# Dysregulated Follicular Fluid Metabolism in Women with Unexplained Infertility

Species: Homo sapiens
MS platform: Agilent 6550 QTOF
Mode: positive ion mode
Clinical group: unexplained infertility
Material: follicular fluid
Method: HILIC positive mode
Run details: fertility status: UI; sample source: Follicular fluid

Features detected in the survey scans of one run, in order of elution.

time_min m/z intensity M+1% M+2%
21.63 788.4992 1.1e3 - -
21.71 622.5380 1.8e3 - -
21.71 794.4162 1.7e3 - -
21.71 506.6214 1.5e3 - -
21.71 564.5800 1.4e3 - -
21.71 153.1368 1.4e3 - -
21.71 818.3776 1.3e3 - -
21.71 568.5693 1.2e3 - -
21.71 452.2494 9.2e2 - -
21.79 191.1517 2.0e3 - -
21.79 504.6245 1.5e3 - -
21.79 308.9904 1.2e3 - -
21.79 432.1859 1.2e3 - -
21.79 608.3839 9.4e2 - -
21.87 780.5786 1.2e3 - -
21.95 223.9744 7.2e3 - -
21.95 589.2176 3.6e3 - -
21.95 288.9408 3.3e3 - -
21.95 309.0342 3.2e3 - -
21.95 759.1699 3.0e3 - -
21.95 366.0832 1.6e3 - -
22.02 326.8964 4.9e3 - -
22.02 295.0210 4.1e3 - -
22.02 352.9068 3.5e3 - -
22.02 605.4171 1.7e3 - -
22.02 191.1278 9.7e2 - -
22.10 224.1234 1.7e3 - -
22.10 430.1879 1.7e3 - -
22.10 416.1733 1.4e3 - -
22.10 776.5876 1.3e3 - -
22.10 174.1225 1.0e3 - -
22.18 339.1553 2.1e3 - -
22.18 666.6458 1.7e3 - -
22.18 533.3418 1.1e3 - -
22.18 649.4420 9.9e2 - -
22.26 275.0979 6.6e3 - -
22.26 311.1238 6.1e3 - -
22.26 468.2446 1.3e3 - -
22.26 830.3573 1.3e3 - -
22.26 424.2266 1.2e3 - -
22.26 266.1045 1.2e3 - -
22.26 376.1475 1.1e3 - -
22.42 429.1176 4.3e3 - -
22.42 387.1330 4.2e3 - -
22.42 385.1754 3.4e3 - -
22.42 445.0918 1.6e3 - -
22.42 431.1143 1.6e3 - -
22.42 346.1403 1.3e3 - -
22.48 415.1017 4.4e3 - -
22.48 373.1180 4.3e3 - -
22.48 473.0595 2.3e3 - -
22.48 487.0755 1.9e3 - -
22.48 431.0753 1.7e3 - -
22.48 489.0720 1.5e3 - -
22.48 139.0857 9.9e2 - -
22.57 343.1281 6.7e3 22 -
22.57 401.0867 1.6e3 - -
22.57 280.1392 1.5e3 - -
22.73 203.2290 4.3e3 - -
